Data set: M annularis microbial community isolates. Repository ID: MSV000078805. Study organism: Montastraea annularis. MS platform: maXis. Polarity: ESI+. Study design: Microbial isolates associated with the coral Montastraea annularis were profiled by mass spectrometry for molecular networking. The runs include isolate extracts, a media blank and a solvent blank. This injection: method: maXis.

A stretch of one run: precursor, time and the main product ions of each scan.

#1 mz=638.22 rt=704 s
x: [106.95,109.52,226.95,226.97,228.94,265.96,278.84,294.95,311.29,344.85,362.93,369.01,433.09,507.12,546.34,548.32,590.86,634.10,635.10,636.11,636.17,638.21]
relInt: [25,27,45,53,27,26,26,25,30,44,57,27,33,25,28,25,25,27,44,40,25,100]

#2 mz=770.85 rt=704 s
x: [135.00,200.91,226.96,294.94,362.86,362.92,376.90,379.19,430.90,430.93,447.90,461.88,472.85,498.91,516.00,537.90,566.88,567.11,613.06,699.80,768.95,769.27]
relInt: [24,34,34,20,21,34,24,21,28,26,23,22,24,100,24,21,34,21,20,22,26,20]

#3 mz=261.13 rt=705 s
x: [106.47,113.31,119.01,139.04,177.10,213.19,216.16,217.06,233.11,259.13,261.13,261.26]
relInt: [1,9,8,4,9,6,9,8,7,20,100,5]

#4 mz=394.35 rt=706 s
x: [107.96,123.95,134.09,151.10,158.97,163.10,165.22,210.58,214.12,226.95,227.94,244.04,265.95,312.32,323.26,329.23,350.31,357.14,365.22,394.21,394.34,394.40]
relInt: [20,26,26,25,24,21,18,18,22,19,25,20,20,21,26,26,26,26,24,50,100,21]

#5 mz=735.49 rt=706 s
x: [129.99,135.00,157.31,158.98,226.95,243.19,244.67,262.87,311.93,348.88,362.87,362.94,401.18,430.93,444.81,458.29,458.78,586.28,677.43,689.79,733.55,735.49]
relInt: [26,25,41,36,100,39,29,25,25,28,27,68,28,38,25,28,34,32,28,26,28,43]

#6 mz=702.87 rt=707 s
x: [129.99,158.96,226.95,236.98,240.91,294.95,327.26,359.99,420.85,430.91,430.97,434.45,482.41,498.91,501.81,566.89,648.41,698.98,699.48,699.99,700.49,700.59]
relInt: [32,53,100,25,36,25,24,25,21,40,23,25,25,35,22,26,21,27,22,23,42,22]

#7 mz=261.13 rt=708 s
x: [118.42,164.92,167.70,199.28,218.16,237.09,245.15,248.13,259.11,259.30,261.10,261.13,261.17,261.22,261.37]
relInt: [13,13,10,13,9,11,14,14,14,6,12,100,11,5,6]

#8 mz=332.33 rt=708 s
x: [119.09,122.06,129.98,158.96,197.98,240.27,241.27,245.97,247.33,257.45,265.96,266.00,289.18,303.11,330.18,330.23,332.33]
relInt: [26,21,21,4,15,22,17,37,11,16,82,7,12,25,26,17,100]

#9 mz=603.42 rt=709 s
x: [116.22,129.99,158.97,197.98,265.96,300.88,323.87,326.31,329.24,357.14,379.11,392.00,401.94,447.91,483.27,490.80,520.79,566.27,585.32,601.39,603.13,603.40]
relInt: [30,29,30,28,42,27,31,25,29,33,27,28,33,27,29,25,27,25,28,25,36,100]

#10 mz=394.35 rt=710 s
x: [135.09,148.84,158.97,171.00,226.96,238.89,259.91,266.96,276.15,278.10,322.26,324.57,339.89,378.92,379.31,394.21,394.26,394.34]
relInt: [18,8,37,23,27,17,19,14,32,20,31,13,25,8,32,58,19,100]

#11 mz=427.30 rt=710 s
x: [131.45,135.68,155.01,158.96,168.37,226.91,226.95,241.92,245.29,294.94,298.08,324.33,332.09,357.15,360.85,362.94,385.25,425.29,427.11,427.25,427.30,427.34]
relInt: [32,18,32,37,21,23,100,24,14,46,21,19,19,19,35,32,25,23,22,21,83,34]

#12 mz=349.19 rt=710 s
x: [124.40,130.00,145.96,158.96,177.38,213.01,216.93,272.86,307.26,347.11,347.21,347.24,349.19,349.22,349.45,349.53]
relInt: [19,6,19,10,14,13,17,3,19,31,25,16,100,37,11,11]

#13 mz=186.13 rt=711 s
x: [100.33,105.07,116.97,117.96,126.97,131.93,142.07,147.93,154.07,156.07,163.97,170.09,174.12,174.14,184.11,186.13]
relInt: [27,19,27,31,39,23,32,27,26,28,27,52,34,37,31,100]

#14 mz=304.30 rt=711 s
x: [122.10,164.78,169.00,193.11,212.25,222.01,223.20,237.99,251.05,294.02,303.91,304.17,304.30,304.35]
relInt: [17,9,15,13,15,8,11,11,14,12,19,10,100,3]

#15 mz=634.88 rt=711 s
x: [156.93,158.96,226.96,227.98,228.96,238.88,255.25,294.94,362.78,362.93,401.95,430.92,498.90,498.92,573.76,598.90,631.21,631.43,632.11,632.43,633.11,633.20]
relInt: [23,43,100,23,22,25,26,28,24,70,26,70,33,30,22,23,24,52,33,38,44,22]

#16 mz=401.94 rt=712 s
x: [129.99,158.97,164.94,193.00,265.96,266.96,268.88,278.90,324.15,342.21,358.16,399.20,400.21,400.32,400.39]
relInt: [37,44,20,19,100,19,21,24,21,27,27,25,23,16,16]

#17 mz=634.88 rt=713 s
x: [158.97,185.16,226.95,228.95,230.93,240.92,265.96,266.97,362.93,415.91,430.91,452.85,460.61,473.85,476.30,498.90,568.97,598.40,632.12,632.51,633.11,633.13]
relInt: [36,20,79,21,29,21,25,24,59,21,100,27,20,20,30,34,34,24,50,24,35,30]

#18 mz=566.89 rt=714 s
x: [96.07,121.41,129.99,132.99,133.66,146.79,158.96,226.95,226.99,227.97,320.85,328.76,330.86,333.90,362.93,363.94,400.86,430.92,439.16,454.76,501.91,503.15]
relInt: [21,21,20,22,25,20,82,74,21,19,17,16,21,19,100,15,22,67,19,16,20,19]

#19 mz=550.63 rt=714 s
x: [133.56,165.13,212.97,218.93,226.96,253.91,298.36,298.91,302.86,333.21,413.25,444.77,485.38,489.83,490.37,508.83,509.37,547.41,548.33,548.85,550.63,550.83]
relInt: [28,35,22,25,50,23,65,36,32,24,29,24,39,33,30,30,25,25,30,33,100,32]

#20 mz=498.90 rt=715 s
x: [110.90,118.40,158.97,183.74,187.96,226.95,228.96,258.99,265.95,294.94,295.01,357.04,362.93,457.13,458.12,463.29,495.35,495.85,496.33,496.83,497.24,499.18]
relInt: [9,7,18,9,8,100,7,8,10,8,7,8,12,7,7,7,8,9,8,8,7,7]

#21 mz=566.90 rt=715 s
x: [116.33,158.96,161.02,226.95,240.92,265.96,292.93,330.90,360.35,362.93,369.14,372.88,421.87,430.91,430.95,498.92,504.85,526.00,532.35,563.47,565.12,566.88]
relInt: [27,41,19,81,23,21,17,18,15,100,20,15,18,21,21,20,18,15,20,18,15,17]

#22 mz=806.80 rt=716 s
x: [158.96,226.95,260.08,265.96,288.92,537.91,540.80,620.40,626.79,667.76,672.58,673.87,705.30,706.89,737.26,739.27,744.74,747.80,757.52,760.78,776.97,805.07]
relInt: [33,100,33,40,35,84,34,47,35,32,33,36,39,32,34,39,34,32,38,33,35,33]

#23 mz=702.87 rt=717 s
x: [94.90,158.96,219.06,226.95,252.15,296.80,304.97,346.84,362.93,370.82,430.92,441.22,498.90,519.86,582.38,595.37,619.57,638.80,639.85,647.22,698.98,699.48]
relInt: [15,29,20,56,21,25,15,16,53,17,100,17,29,16,19,18,18,19,18,17,16,20]

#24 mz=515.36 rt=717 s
x: [113.37,123.62,158.97,188.04,226.95,226.98,242.93,243.94,308.80,308.91,310.91,318.79,319.92,323.93,380.82,381.30,382.83,469.84,509.32,513.40,515.29,515.41]
relInt: [46,38,55,35,72,55,65,100,36,33,34,44,36,41,36,37,44,36,41,46,46,37]

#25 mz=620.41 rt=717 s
x: [123.04,135.12,197.97,208.99,240.92,265.96,281.93,310.92,318.83,333.96,352.89,358.15,360.85,380.93,401.95,512.80,527.87,551.87,573.87,617.43,618.38,620.42]
relInt: [87,100,73,94,92,85,79,73,89,85,79,94,94,96,75,77,85,94,75,85,75,94]

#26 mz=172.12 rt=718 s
x: [114.09,116.05,119.52,144.08,150.98,157.03,157.07,157.09,157.34,158.09,159.09,172.11]
relInt: [44,36,34,48,44,57,48,41,26,37,11,100]

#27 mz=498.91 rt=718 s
x: [104.73,158.97,161.03,162.05,219.95,226.01,226.95,227.96,233.00,294.94,298.02,362.93,370.87,384.90,408.02,427.99,430.91,434.44,466.81,496.83,497.33,497.38]
relInt: [7,12,6,5,8,5,100,9,5,5,5,21,5,5,5,5,7,5,5,11,5,5]

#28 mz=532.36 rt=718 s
x: [158.96,204.34,222.91,226.95,246.88,253.14,255.93,298.91,322.17,332.15,335.49,342.84,365.17,395.90,396.25,467.17,497.34,515.97,529.38,530.86,532.28,532.36]
relInt: [100,60,55,96,54,47,39,57,51,39,38,45,45,40,64,47,57,62,73,52,51,42]

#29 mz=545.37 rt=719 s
x: [123.14,129.99,135.00,200.92,216.92,226.95,244.88,253.88,315.20,344.82,412.86,485.32,497.40,500.35,501.35,508.30,510.34,511.84,543.39,545.25,545.37,545.39]
relInt: [36,38,68,43,35,35,44,35,45,34,45,38,61,38,38,47,45,52,65,40,100,71]

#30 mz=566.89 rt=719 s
x: [119.25,131.91,158.97,161.01,205.20,217.11,226.95,262.89,265.82,265.97,294.94,298.16,343.86,362.92,363.93,364.92,371.17,430.92,465.22,485.41,499.01,565.37]
relInt: [15,18,55,17,17,16,100,17,21,16,61,18,16,77,15,16,16,60,16,16,19,22]

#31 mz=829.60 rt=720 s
x: [158.97,174.93,226.95,363.88,385.81,420.89,430.24,439.32,442.79,484.72,486.91,525.92,595.77,630.28,678.69,697.45,701.26,759.73,763.29,774.80,826.76,829.59]
relInt: [36,44,84,44,35,36,36,42,36,36,35,37,38,49,40,40,36,39,45,37,54,100]

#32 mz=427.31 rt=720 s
x: [128.25,129.97,132.99,158.96,187.00,189.01,226.42,226.95,237.13,293.02,311.30,357.14,360.85,361.13,362.92,389.21,424.27,425.13,425.28,427.22,427.29,427.30]
relInt: [17,11,12,18,9,10,8,100,8,10,11,12,9,13,8,9,8,9,20,9,12,12]

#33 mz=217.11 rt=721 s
x: [142.08,144.13,164.99,175.55,194.02,200.92,204.59,215.13,215.15,217.08,217.10]
relInt: [12,7,7,11,6,11,5,8,10,12,100]

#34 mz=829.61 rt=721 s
x: [198.97,226.96,352.90,362.93,424.86,467.82,500.76,515.26,522.25,542.27,553.31,579.24,624.87,647.84,697.09,717.75,728.39,745.77,766.73,778.25,784.84,829.61]
relInt: [32,100,24,29,25,28,25,31,25,29,23,33,24,28,25,25,30,33,37,28,25,26]

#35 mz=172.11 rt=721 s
x: [148.98,150.98,160.12,170.10,172.11]
relInt: [22,23,25,36,100]

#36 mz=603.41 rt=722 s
x: [161.34,197.98,226.95,244.90,258.09,265.96,293.93,294.94,320.21,331.25,333.95,347.15,352.82,362.93,401.94,402.93,469.93,498.83,538.87,554.81,601.46,603.41]
relInt: [20,31,47,26,28,43,38,27,33,27,25,24,24,24,39,29,22,25,22,25,24,100]

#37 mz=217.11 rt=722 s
x: [94.84,109.09,144.91,151.82,171.11,185.42,186.16,200.03,217.03,217.11]
relInt: [15,19,26,18,20,8,10,12,17,100]

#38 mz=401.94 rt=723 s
x: [129.99,132.06,143.46,197.98,221.97,222.23,265.96,281.91,286.29,307.86,359.14,361.81,377.11,399.22,400.21,400.30,402.19]
relInt: [48,37,34,70,33,8,100,29,34,30,29,35,36,17,36,35,23]

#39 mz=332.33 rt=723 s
x: [105.25,129.98,140.14,158.97,186.91,197.98,212.86,219.00,221.97,226.94,240.26,240.28,262.15,265.96,289.14,307.09,315.36,332.34,332.40]
relInt: [17,20,25,19,10,21,19,12,20,16,21,21,16,22,17,9,18,100,26]

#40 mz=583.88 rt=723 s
x: [158.96,226.95,243.94,264.92,297.00,311.72,312.91,330.89,344.82,376.88,378.90,398.88,430.90,447.14,447.91,512.87,516.98,534.86,548.75,554.87,580.79,583.90]
relInt: [62,51,52,52,56,74,68,51,58,53,74,53,59,59,93,65,56,100,52,62,61,53]

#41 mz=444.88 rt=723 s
x: [143.01,174.94,175.96,177.97,226.95,239.09,242.92,243.94,244.46,249.93,264.92,306.89,311.85,311.98,378.91,398.89,400.89,441.77,442.33,443.21,443.24,443.33]
relInt: [72,53,41,44,55,48,43,27,33,30,37,39,57,39,38,34,31,32,29,46,45,100]

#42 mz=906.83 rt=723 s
x: [165.12,226.95,294.95,362.94,438.83,519.97,524.82,566.89,600.78,614.13,675.38,678.74,684.80,685.19,707.16,720.97,821.39,830.22,842.90,854.78,857.76,866.86]
relInt: [30,100,32,38,29,30,30,87,31,29,33,32,30,40,41,30,37,29,35,35,30,30]

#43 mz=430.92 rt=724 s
x: [130.39,158.96,158.97,159.97,162.43,162.97,213.07,214.81,222.52,226.95,227.96,228.96,239.49,291.49,294.93,362.93,365.16,378.49,387.19,428.30,429.06,429.31]
relInt: [11,9,13,9,9,10,11,10,9,100,10,9,8,8,9,12,10,7,7,10,8,34]

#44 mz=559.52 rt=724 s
x: [106.48,109.85,158.97,202.99,208.95,210.11,221.93,223.85,285.07,330.89,331.88,348.90,362.92,390.85,420.87,425.14,444.88,530.00,557.40,557.49,559.38,559.52]
relInt: [30,20,20,22,21,27,31,20,25,33,19,23,20,26,20,19,28,21,23,26,40,100]

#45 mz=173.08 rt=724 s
x: [114.67,148.99,151.35,155.09,158.98,160.10,173.08,173.12]
relInt: [40,44,25,38,57,33,100,51]

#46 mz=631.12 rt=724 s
x: [158.97,159.97,219.54,223.24,226.95,237.97,282.27,362.92,393.71,404.79,425.19,430.92,457.31,459.91,494.85,498.89,524.24,599.42,610.84,631.11,631.41,631.45]
relInt: [33,27,31,28,85,27,28,32,31,27,30,64,26,25,31,80,34,30,26,100,30,44]

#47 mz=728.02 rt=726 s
x: [103.68,226.95,265.96,329.24,386.20,466.83,469.31,558.87,614.87,650.47,659.46,659.58,660.46,660.79,662.56,673.79,674.40,684.79,685.44,697.92,726.50,728.01]
relInt: [58,100,59,54,55,72,57,63,70,74,54,62,83,75,58,70,64,58,64,59,97,82]

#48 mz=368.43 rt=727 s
x: [123.13,150.93,173.88,178.24,197.97,288.12,301.22,302.88,304.69,313.29,315.48,322.00,325.33,326.47,341.16,366.23,368.22,368.29,368.43,368.47]
relInt: [3,8,8,5,8,10,7,7,7,7,10,9,5,7,8,8,5,5,100,10]

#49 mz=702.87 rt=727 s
x: [158.97,218.92,226.95,247.83,273.18,282.01,362.93,385.86,392.87,430.91,469.91,498.90,540.33,566.89,609.82,614.82,657.80,669.45,678.20,699.54,699.58,700.62]
relInt: [23,32,100,29,19,17,54,20,18,87,16,16,23,22,19,19,17,16,19,17,27,16]

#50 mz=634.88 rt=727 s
x: [109.04,142.18,158.96,197.98,226.95,243.95,262.23,294.95,311.29,324.82,333.24,346.83,362.93,363.92,430.91,430.96,455.80,469.94,500.96,560.27,600.40,632.11]
relInt: [17,19,100,23,63,18,20,18,18,17,17,23,65,18,39,24,17,17,17,20,17,23]

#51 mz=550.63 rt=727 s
x: [134.70,158.96,217.92,218.92,222.90,226.95,298.90,301.23,336.26,344.86,350.92,372.04,413.19,413.30,436.79,481.31,518.34,535.44,548.47,550.34,550.44,550.63]
relInt: [13,16,13,15,16,15,12,15,17,17,18,18,16,17,12,13,12,13,16,18,13,100]

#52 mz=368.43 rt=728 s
x: [131.27,173.02,176.50,203.16,215.09,223.33,234.91,243.41,250.74,311.71,329.24,365.76,366.15,366.22,366.47,368.25,368.43]
relInt: [8,2,8,1,9,7,8,5,1,3,7,8,7,9,9,4,100]

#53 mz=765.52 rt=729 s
x: [140.91,194.99,216.92,226.95,237.17,265.97,289.92,343.02,362.86,371.89,488.87,498.91,589.49,629.82,659.77,685.01,696.43,698.73,762.48,763.51,763.67,765.51]
relInt: [31,29,33,100,32,25,26,29,26,26,33,85,92,26,26,32,26,26,26,33,29,85]

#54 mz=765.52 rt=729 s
x: [103.99,135.01,362.92,366.81,426.25,466.87,474.83,494.91,509.27,551.85,589.48,590.49,651.95,669.79,688.78,695.14,718.14,753.70,755.76,762.56,765.50,765.54]
relInt: [50,41,62,48,40,54,43,43,41,46,76,52,50,65,46,45,47,47,50,43,100,45]

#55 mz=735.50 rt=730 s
x: [120.13,158.97,226.95,408.84,430.91,462.86,523.77,596.96,602.86,631.29,645.81,649.47,651.20,652.25,662.93,664.79,674.23,686.85,691.75,713.59,722.28,735.48]
relInt: [29,32,39,30,39,29,33,28,27,27,27,29,32,31,29,29,29,32,27,26,34,100]

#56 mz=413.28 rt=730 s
x: [132.99,160.08,229.88,300.88,301.14,301.90,342.88,343.13,345.01,347.90,371.16,372.17,411.33,413.29]
relInt: [36,37,32,50,24,36,50,12,31,30,100,55,32,94]

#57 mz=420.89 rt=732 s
x: [148.93,149.03,216.92,222.91,223.91,224.15,230.99,282.94,285.13,308.89,309.91,352.04,352.91,354.89,376.91,378.19,419.19,419.27,419.29,419.33,421.20,421.24]
relInt: [66,27,100,34,25,28,26,26,27,25,25,40,29,32,29,27,27,32,29,29,55,36]

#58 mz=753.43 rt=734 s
x: [140.07,265.97,280.90,546.81,580.82,597.81,646.73,653.31,654.80,683.46,685.43,686.28,689.79,704.89,709.38,710.38,711.38,712.43,714.63,719.76,749.50,753.55]
relInt: [25,26,32,26,32,31,28,25,36,29,100,29,27,26,59,44,74,33,26,32,36,29]

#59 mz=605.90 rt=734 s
x: [129.98,158.97,226.95,230.93,241.91,265.96,303.72,319.89,355.07,362.86,387.91,403.89,469.93,472.91,472.95,537.44,538.84,538.89,568.30,602.55,603.40,603.49]
relInt: [33,27,59,30,32,28,32,34,28,27,22,26,100,27,34,26,23,26,24,28,31,48]

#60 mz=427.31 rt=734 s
x: [158.96,162.95,176.97,184.19,191.04,215.09,225.07,226.95,245.60,258.93,261.06,311.30,343.13,360.85,361.28,378.86,387.20,424.77,425.20,425.28,425.35,427.30]
relInt: [22,18,15,13,8,8,15,100,10,15,13,15,12,9,13,10,10,13,8,22,21,13]

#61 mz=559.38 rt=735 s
x: [150.02,158.96,173.35,226.95,244.89,261.14,263.89,265.96,327.10,352.88,385.19,398.88,416.88,422.87,444.87,502.89,526.33,556.34,556.44,557.10,557.42,559.38]
relInt: [29,40,38,54,37,36,32,28,29,31,30,35,33,32,51,34,38,30,33,57,42,100]

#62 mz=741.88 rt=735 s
x: [132.98,158.96,197.98,226.95,227.95,265.96,268.96,272.67,414.26,469.93,474.93,498.91,508.84,537.92,538.91,556.80,649.92,675.47,675.51,676.78,731.49,741.54]
relInt: [52,95,45,78,43,100,38,43,42,47,40,42,42,47,37,47,43,39,40,50,42,49]

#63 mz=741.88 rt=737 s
x: [135.01,197.98,226.95,265.96,309.19,324.84,333.94,401.94,420.89,469.92,469.96,472.80,537.91,546.85,578.86,629.83,636.71,658.76,662.34,663.33,677.49,687.84]
relInt: [41,49,73,100,35,35,41,65,38,57,61,43,36,43,42,42,36,42,43,47,36,56]
